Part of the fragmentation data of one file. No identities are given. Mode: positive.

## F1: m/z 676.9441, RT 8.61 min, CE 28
97.028:76 105.034:100 139.039:63 676.943:82

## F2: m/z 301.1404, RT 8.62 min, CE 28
301.140:100

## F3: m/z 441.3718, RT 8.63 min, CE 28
81.070:48 95.086:92 107.086:40 109.101:74 119.085:41 121.101:60 123.117:48 133.101:37 135.117:55 137.132:59 149.132:48 159.116:34 161.132:47 163.148:53 175.148:50 177.163:35 189.164:49 191.179:93 203.179:40 215.179:49 233.190:42 423.365:100

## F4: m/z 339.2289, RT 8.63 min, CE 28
123.117:97 161.132:100 321.257:96

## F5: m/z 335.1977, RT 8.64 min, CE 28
335.196:100

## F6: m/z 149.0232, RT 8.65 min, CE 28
121.028:17 149.023:100

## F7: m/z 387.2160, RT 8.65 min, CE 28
197.080:100 303.158:16 387.216:23

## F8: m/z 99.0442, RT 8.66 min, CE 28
57.034:10 71.049:70 99.044:100

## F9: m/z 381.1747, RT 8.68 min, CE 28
99.044:27 155.070:100

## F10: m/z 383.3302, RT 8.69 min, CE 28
159.117:35 365.320:17 383.330:100

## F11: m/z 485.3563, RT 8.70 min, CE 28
89.060:97 133.086:62 466.273:100

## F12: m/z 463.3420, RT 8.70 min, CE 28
89.060:100 133.086:52 171.117:46

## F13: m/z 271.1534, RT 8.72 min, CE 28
73.065:82 271.153:100

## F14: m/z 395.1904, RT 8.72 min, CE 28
155.070:100

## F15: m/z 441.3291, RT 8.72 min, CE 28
89.060:100 133.085:60 340.208:28 432.816:28

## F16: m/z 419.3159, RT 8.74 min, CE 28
89.060:100 133.086:44 318.195:30

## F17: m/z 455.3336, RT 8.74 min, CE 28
115.036:29 455.334:100

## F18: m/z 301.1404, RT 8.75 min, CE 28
301.140:100

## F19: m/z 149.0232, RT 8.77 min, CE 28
121.028:20 149.023:100

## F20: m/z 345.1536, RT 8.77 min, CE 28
141.054:100 155.070:88

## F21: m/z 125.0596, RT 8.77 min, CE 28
84.960:33 97.065:28 125.060:100

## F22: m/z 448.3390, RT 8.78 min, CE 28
120.081:88 166.086:100 430.331:42

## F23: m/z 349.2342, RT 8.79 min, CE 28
349.234:100

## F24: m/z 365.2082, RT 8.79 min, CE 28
365.208:100

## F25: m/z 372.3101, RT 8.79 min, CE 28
372.310:100

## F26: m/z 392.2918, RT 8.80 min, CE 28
392.291:100

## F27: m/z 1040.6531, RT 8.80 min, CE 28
489.249:62 1040.651:100

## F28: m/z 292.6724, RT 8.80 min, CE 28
81.070:66 95.086:54 116.962:100 134.972:73 157.988:77

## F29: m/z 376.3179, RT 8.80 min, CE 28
376.317:100

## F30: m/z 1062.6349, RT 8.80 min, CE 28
1062.632:100
